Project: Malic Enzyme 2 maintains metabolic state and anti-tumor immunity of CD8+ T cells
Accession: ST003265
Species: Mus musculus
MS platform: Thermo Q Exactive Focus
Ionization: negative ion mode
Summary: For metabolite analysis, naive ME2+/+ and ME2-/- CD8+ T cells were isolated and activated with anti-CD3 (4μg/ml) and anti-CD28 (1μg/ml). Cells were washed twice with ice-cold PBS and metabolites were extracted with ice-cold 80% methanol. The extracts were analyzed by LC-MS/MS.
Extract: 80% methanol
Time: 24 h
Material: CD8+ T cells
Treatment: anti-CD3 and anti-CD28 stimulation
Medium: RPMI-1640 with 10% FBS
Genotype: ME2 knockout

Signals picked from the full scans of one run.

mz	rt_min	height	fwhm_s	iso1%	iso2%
161.046	13.28	1.5e5	14	-	-
114.936	13.30	1.3e6	48	-	-
323.048	13.30	1.9e5	32	-	-
221.005	13.30	1.5e5	8	-	-
115.004	13.33	1.7e6	13	-	-
118.023	13.33	5.8e5	9	-	-
74.025	13.33	4.1e5	24	-	-
287.050	13.33	1.9e5	15	-	-
119.024	13.33	1.5e5	6	-	-
201.997	13.33	1.5e5	9	-	-
505.061	13.33	1.3e5	27	-	-
88.041	13.35	1.2e6	14	-	-
99.009	13.35	5.8e5	9	-	-
176.984	13.35	4.4e5	20	-	-
108.013	13.37	7.9e5	9	-	-
236.016	13.39	4.6e5	39	-	-
128.035	13.41	8.2e5	8	-	-
185.155	13.41	2.2e5	139	-	-
171.139	13.43	8.4e5	11	-	-
118.051	13.43	7.0e5	9	-	-
106.041	13.43	3.5e5	9	-	-
154.012	13.43	2.8e5	28	-	-
121.030	13.45	8.7e5	15	-	-
116.935	13.45	6.3e5	105	-	-
330.055	13.45	1.6e5	34	-	-
74.025	13.47	6.2e5	9	-	-
212.054	13.49	5.5e5	15	-	-
170.044	13.49	3.7e5	10	-	-
215.029	13.49	2.2e5	15	-	-
288.041	13.49	2.0e5	14	-	-
217.009	13.49	2.0e5	36	-	-
146.048	13.49	1.8e5	15	-	-
168.028	13.51	1.5e6	36	6	-
203.023	13.51	5.0e5	10	-	-
213.186	13.51	2.7e5	304	-	-
308.081	13.51	2.3e5	34	-	-
307.075	13.51	2.1e5	38	-	-
246.030	13.51	2.1e5	10	-	-
228.049	13.51	1.7e5	44	-	-
131.035	13.51	1.4e5	11	-	-
202.004	13.51	1.3e5	31	-	-
283.092	13.51	1.3e5	15	-	-
272.089	13.54	6.5e5	37	15	-
404.045	13.54	2.3e5	34	-	-
519.076	13.54	2.1e5	37	-	-
497.095	13.54	2.1e5	18	-	-
315.082	13.54	2.0e5	13	-	-
123.902	13.54	1.5e5	49	-	-
188.057	13.56	1.7e5	8	-	-
345.030	13.58	2.0e5	32	-	-
120.017	13.58	1.3e5	16	-	-
326.018	13.58	1.3e5	16	-	-
118.051	13.60	2.3e6	14	4	-
121.030	13.60	8.7e5	6	-	-
127.001	13.60	8.7e5	10	5	-
236.993	13.60	3.1e5	95	-	-
308.099	13.60	1.8e5	8	-	-
115.040	13.62	6.2e5	66	-	-
203.023	13.62	5.3e5	9	-	-
220.996	13.62	4.6e5	74	-	-
301.066	13.62	2.3e5	32	-	-
200.054	13.62	1.8e5	16	-	-
203.029	13.62	1.7e5	15	-	-
146.082	13.64	2.4e5	6	-	-
99.009	13.66	3.2e5	7	-	-
220.119	13.66	2.9e5	6	-	-
202.027	13.68	5.4e5	70	-	-
176.984	13.68	3.8e5	9	-	-
256.996	13.68	3.6e5	58	-	-
147.030	13.68	2.2e5	9	-	-
252.970	13.68	2.1e5	47	-	-
152.003	13.68	1.5e5	6	-	-
259.977	13.68	1.5e5	39	-	-
187.010	13.70	3.9e5	69	-	-
174.041	13.70	3.4e5	6	-	-
202.029	13.72	2.7e5	66	-	-
165.020	13.72	2.1e5	24	-	-
322.968	13.72	2.0e5	19	-	-
324.051	13.72	1.7e5	6	-	-
74.025	13.75	2.3e6	14	-	-
147.030	13.75	1.3e6	6	6	-
129.020	13.75	4.3e5	9	-	-
164.039	13.75	1.5e5	10	-	-
114.020	13.77	1.6e5	37	-	-
784.151	13.79	2.6e5	5	-	-
279.922	13.79	2.1e5	25	-	-
374.993	13.79	1.9e5	31	-	-
195.051	13.79	1.8e5	33	-	-
159.015	13.79	1.4e5	42	-	-
187.988	13.79	1.4e5	19	-	-
221.031	13.79	1.3e5	86	-	-
131.046	13.81	1.1e6	6	-	-
132.982	13.81	5.8e5	37	-	-
156.028	13.81	3.9e5	9	-	-
222.915	13.81	1.3e5	15	-	-
103.004	13.83	8.3e5	10	-	-
232.014	13.83	8.2e5	8	-	-
127.051	13.83	7.1e5	8	-	-
172.958	13.83	4.8e5	43	-	-
216.037	13.83	2.7e5	6	-	-
190.004	13.83	2.4e5	9	-	-
382.076	13.83	1.8e5	6	-	-
664.119	13.85	5.7e5	5	-	-
138.020	13.85	4.0e5	73	-	-
176.984	13.85	2.9e5	14	-	-
249.047	13.85	2.9e5	12	-	-
260.072	13.85	2.0e5	9	-	-
273.009	13.85	1.9e5	10	-	-
90.971	13.85	1.8e5	30	-	-
202.988	13.87	1.8e6	61	-	-
167.044	13.87	5.9e5	15	-	-
230.040	13.87	5.2e5	12	-	-
326.043	13.87	3.4e5	15	-	-
286.051	13.87	2.5e5	15	-	-
239.035	13.87	1.9e5	5	-	-
322.064	13.87	1.4e5	12	-	-
168.028	13.90	1.9e6	4	14	-
227.065	13.90	1.1e6	14	-	-
203.023	13.90	6.7e5	48	-	-
116.935	13.90	6.4e5	31	-	-
336.079	13.90	6.1e5	5	-	-
313.113	13.90	5.0e5	6	-	-
243.030	13.90	4.2e5	9	-	-
231.024	13.90	3.0e5	5	-	-
299.098	13.90	2.2e5	12	-	-
325.034	13.90	1.8e5	8	-	-
218.999	13.90	1.6e5	29	-	-
127.051	13.92	1.9e6	8	-	-
314.097	13.92	1.6e6	6	-	-
337.063	13.92	1.1e6	5	16	-
353.029	13.92	6.4e5	5	-	-
250.031	13.92	5.2e5	9	-	-
217.992	13.92	4.8e5	6	-	-
301.066	13.92	4.7e5	6	-	-
331.072	13.92	3.5e5	28	-	-
332.982	13.92	3.5e5	4	-	-
202.004	13.92	3.5e5	8	-	-
519.077	13.92	3.0e5	5	-	-
188.972	13.92	2.7e5	12	-	-
288.121	13.92	2.6e5	5	-	-
237.000	13.92	2.2e5	9	-	-
125.036	13.92	2.1e5	9	-	-
317.031	13.92	2.0e5	5	-	-
302.050	13.94	2.3e6	5	32	-
289.018	13.94	2.2e6	5	10	-
331.046	13.94	1.2e6	5	-	-
87.009	13.94	9.8e5	10	-	-
318.015	13.94	9.5e5	5	-	-
228.049	13.94	7.4e5	6	-	-
497.094	13.94	7.3e5	5	-	-
143.108	13.94	4.9e5	310	-	-
228.037	13.94	4.6e5	5	-	-
513.059	13.94	4.3e5	5	-	-
302.039	13.94	2.9e5	11	-	-
341.110	13.94	2.6e5	14	-	-
85.030	13.94	2.0e5	19	-	-
324.020	13.94	1.9e5	11	-	-
641.092	13.94	1.6e5	31	-	-
238.892	13.94	1.6e5	8	-	-
173.009	13.94	1.4e5	21	-	-
307.075	13.96	1.3e6	7	-	-
331.055	13.96	1.2e6	5	-	-
230.983	13.96	9.8e5	8	-	-
288.066	13.96	9.5e5	5	-	-
635.143	13.96	9.3e5	5	-	-
403.556	13.96	8.8e5	7	-	-
404.045	13.96	8.0e5	7	-	-
353.037	13.96	7.5e5	5	-	-
254.079	13.96	6.3e5	7	-	-
491.077	13.96	6.3e5	4	-	-
129.056	13.96	4.6e5	91	-	-
215.005	13.96	3.7e5	9	-	-
253.218	13.96	3.5e5	90	-	-
300.082	13.96	3.3e5	12	-	-
147.043	13.96	3.3e5	5	-	-
210.089	13.96	3.3e5	5	-	-
386.034	13.96	3.2e5	8	-	-
98.025	13.96	3.2e5	8	-	-
375.019	13.96	2.8e5	5	-	-
322.091	13.96	2.6e5	8	-	-
76.520	13.96	2.6e5	5	-	-
143.072	13.96	2.5e5	42	-	-
288.034	13.96	2.5e5	9	-	-
344.024	13.96	2.4e5	11	-	-
154.996	13.96	2.3e5	9	-	-
146.961	13.96	1.8e5	13	-	-
177.092	13.96	1.5e5	42	-	-
135.045	13.96	1.4e5	36	-	-
184.002	13.98	2.3e6	5	-	-
104.035	13.98	2.3e6	10	-	-
133.018	13.98	1.5e6	9	18	15
266.005	13.98	7.9e5	5	-	-
318.024	13.98	7.6e5	5	-	-
96.960	13.98	6.8e5	17	-	-
133.020	13.98	6.6e5	8	-	-
304.992	13.98	5.4e5	5	-	-
330.071	13.98	5.2e5	5	-	-
478.055	13.98	4.1e5	5	-	-
252.974	13.98	4.1e5	7	-	-
343.070	13.98	3.6e5	8	-	-
611.146	13.98	2.8e5	5	-	-
113.036	14.00	1.3e6	14	-	-
281.979	14.00	8.4e5	5	-	-
366.015	14.00	8.0e5	5	-	-
213.050	14.00	4.2e5	13	-	-
317.040	14.00	4.1e5	9	-	-
354.996	14.00	3.6e5	9	-	-
95.025	14.00	3.0e5	12	-	-
183.018	14.00	2.9e5	7	-	-
316.056	14.00	2.9e5	8	-	-
289.036	14.00	2.8e5	13	-	-
72.009	14.00	2.5e5	8	-	-
383.987	14.00	2.2e5	5	-	-
280.995	14.00	1.9e5	5	-	-
223.029	14.00	1.8e5	32	-	-
328.960	14.00	1.3e5	8	-	-
169.986	14.03	2.0e6	5	10	-
142.975	14.03	1.4e6	4	-	-
83.025	14.03	1.3e6	5	-	-
381.989	14.03	1.2e6	7	-	-
243.039	14.03	6.2e5	8	-	-
109.041	14.03	6.0e5	7	-	-
304.008	14.03	5.4e5	7	-	-
229.024	14.03	4.5e5	10	-	-
515.027	14.03	4.3e5	6	-	-
354.012	14.03	4.0e5	6	-	-
392.952	14.03	2.2e5	7	-	-
185.155	14.03	1.9e5	31	-	-
229.999	14.05	1.9e6	8	7	-
114.020	14.05	1.1e6	12	-	-
362.962	14.05	8.0e5	7	-	-
154.012	14.05	5.2e5	8	-	-
214.034	14.05	4.9e5	11	-	-
339.996	14.05	4.8e5	13	-	-
287.050	14.05	4.8e5	8	-	-
379.920	14.05	3.5e5	7	-	-
341.964	14.05	3.3e5	6	-	-
312.985	14.05	3.2e5	6	-	-
307.956	14.05	3.1e5	8	-	-
236.016	14.05	2.5e5	7	-	-
266.980	14.05	2.3e5	14	-	-
132.051	14.05	2.2e5	7	-	-
254.932	14.05	1.6e5	10	-	-
340.980	14.07	1.8e6	7	12	20
253.948	14.07	1.8e6	8	-	-
268.948	14.07	8.6e5	15	-	-
327.976	14.07	7.0e5	8	-	-
463.918	14.07	5.9e5	11	-	-
214.021	14.07	5.3e5	8	-	-
349.967	14.07	5.3e5	10	-	-
325.006	14.07	5.2e5	7	-	-
307.899	14.07	5.1e5	11	-	-
230.008	14.07	4.4e5	10	-	-
476.913	14.07	3.8e5	7	-	-
351.925	14.07	3.8e5	8	-	-
237.974	14.07	3.5e5	7	-	-
72.009	14.07	2.9e5	6	-	-
340.971	14.07	2.7e5	5	-	-
133.027	14.07	2.7e5	13	-	-
516.849	14.07	2.6e5	6	-	-
264.946	14.07	2.4e5	71	-	-
382.551	14.07	2.4e5	7	-	-
285.965	14.07	2.3e5	7	-	-
170.970	14.07	2.0e5	14	-	-
366.925	14.07	1.9e5	19	-	-
401.908	14.07	1.9e5	6	-	-
209.979	14.07	1.5e5	5	-	-
389.902	14.07	1.5e5	10	-	-
243.919	14.07	1.3e5	8	-	-
365.941	14.09	1.7e6	10	8	29
323.930	14.09	6.3e5	10	-	-
225.953	14.09	5.3e5	8	-	-
421.907	14.09	4.3e5	11	-	-
405.876	14.09	3.9e5	11	-	-
255.946	14.09	3.1e5	7	-	-
303.930	14.09	2.2e5	8	-	-
447.944	14.09	2.1e5	7	-	-
405.934	14.09	2.1e5	8	-	-
291.925	14.09	2.1e5	7	-	-
425.953	14.09	1.9e5	12	-	-
461.843	14.09	1.3e5	11	-	-
302.101	14.12	9.1e5	6	-	-
414.095	14.12	7.5e5	6	-	-
75.009	14.12	7.2e5	43	-	-
171.007	14.12	5.1e5	6	-	-
336.051	14.12	2.4e5	6	-	-
503.854	14.12	2.1e5	11	-	-
519.885	14.12	2.1e5	10	-	-
325.928	14.12	1.7e5	13	-	-
445.811	14.12	1.5e5	11	-	-
152.996	14.12	1.4e5	8	-	-
423.906	14.12	1.3e5	10	-	-
309.897	14.12	1.3e5	7	-	-
601.831	14.14	1.3e5	6	-	-
156.987	14.16	5.3e5	17	-	-
175.996	14.16	1.6e5	29	-	-
203.991	14.16	1.4e5	11	-	-
312.026	14.19	5.6e5	6	-	-
457.021	14.19	5.0e5	8	-	-
353.078	14.19	4.0e5	7	-	-
221.031	14.19	3.9e5	18	-	-
219.008	14.19	2.6e5	69	-	-
348.001	14.19	2.6e5	7	-	-
343.070	14.19	2.4e5	6	-	-
452.893	14.19	2.4e5	20	-	-
554.999	14.19	2.4e5	6	-	-
159.015	14.19	1.9e5	30	-	-
218.999	14.19	1.8e5	27	-	-
131.083	14.19	1.5e5	6	-	-
300.965	14.19	1.4e5	21	-	-
358.012	14.19	1.4e5	14	-	-
681.987	14.21	9.1e5	6	-	-
779.964	14.21	3.8e5	6	-	-
742.009	14.21	3.4e5	6	-	-
174.089	14.21	1.9e5	8	-	-
346.056	14.23	6.6e5	8	-	-
272.970	14.23	3.2e5	25	-	-
468.924	14.23	2.9e5	19	-	-
290.935	14.23	1.6e5	20	-	-
276.848	14.26	4.5e5	14	-	-
89.025	14.26	1.3e5	16	-	-
121.030	14.28	1.1e6	46	-	-
194.937	14.28	1.1e6	5	-	-
98.956	14.28	1.0e6	5	-	-
428.848	14.28	1.0e6	7	-	-
332.869	14.28	9.7e5	5	-	-
238.892	14.28	7.4e5	17	-	-
314.897	14.28	6.0e5	5	-	-
288.860	14.28	5.8e5	5	-	-
386.837	14.28	5.6e5	7	-	-
316.855	14.28	5.5e5	7	-	-
526.825	14.28	4.1e5	7	-	-
216.919	14.28	3.9e5	5	-	-
171.007	14.28	3.8e5	9	-	-
468.783	14.28	3.7e5	5	-	-
510.935	14.28	3.4e5	16	-	-
430.846	14.28	3.3e5	7	-	-
194.928	14.28	3.2e5	5	-	-
128.960	14.28	2.9e5	20	-	-
292.906	14.28	2.4e5	5	-	-
370.806	14.28	2.4e5	5	-	-
156.963	14.28	2.2e5	15	-	-
144.955	14.28	2.2e5	19	-	-
320.056	14.28	2.1e5	20	-	-
670.838	14.28	1.8e5	18	-	-
624.802	14.28	1.4e5	7	-	-
83.036	14.28	1.3e5	18	-	-
158.970	14.30	1.7e6	19	-	-
114.980	14.30	1.5e6	16	-	-
314.981	14.30	1.0e6	22	14	-
546.825	14.30	7.9e5	12	12	40
412.958	14.30	6.9e5	20	11	16
130.088	14.30	5.2e5	149	-	-
644.802	14.30	4.6e5	12	-	-
476.842	14.30	4.6e5	15	-	-
436.907	14.30	4.1e5	14	-	-
217.006	14.30	3.8e5	22	-	-
484.814	14.30	3.8e5	7	-	-
550.898	14.30	3.3e5	12	-	-
784.789	14.30	2.7e5	9	-	-
628.828	14.30	2.2e5	14	-	-
279.923	14.30	2.1e5	23	-	-
340.928	14.30	1.8e5	12	-	-
574.859	14.30	1.7e5	13	-	-
672.836	14.30	1.7e5	8	-	-
353.211	14.30	1.4e5	22	-	-
296.883	14.30	1.4e5	17	-	-
354.925	14.30	1.4e5	16	-	-
490.858	14.33	1.9e6	13	13	32
506.889	14.33	1.6e6	12	9	28
588.835	14.33	1.5e6	12	15	43
350.870	14.33	1.3e6	16	8	27
192.958	14.33	9.2e5	21	-	-
686.812	14.33	8.5e5	12	-	-
448.847	14.33	8.0e5	16	-	-
548.900	14.33	7.8e5	12	-	-
378.865	14.33	7.7e5	15	-	-
338.930	14.33	6.4e5	15	-	-
394.896	14.33	5.8e5	14	-	-
392.938	14.33	5.6e5	19	-	-
280.888	14.33	5.3e5	19	-	-
474.884	14.33	4.8e5	16	-	-
604.867	14.33	4.7e5	8	-	-
688.811	14.33	4.5e5	11	-	-
434.949	14.33	4.4e5	19	-	-
530.793	14.33	4.3e5	11	-	-
574.819	14.33	4.2e5	11	-	-
388.912	14.33	4.1e5	17	-	-
490.915	14.33	3.6e5	16	-	-
628.770	14.33	3.3e5	11	-	-
492.873	14.33	3.1e5	14	-	-
646.877	14.33	3.1e5	12	-	-
247.985	14.33	2.5e5	5	-	-
726.748	14.33	2.4e5	8	-	-
742.779	14.33	2.3e5	11	-	-
646.800	14.33	2.3e5	11	-	-
452.902	14.33	2.2e5	8	-	-
336.854	14.33	2.2e5	15	-	-
688.791	14.33	2.1e5	7	-	-
492.838	14.33	2.1e5	11	-	-
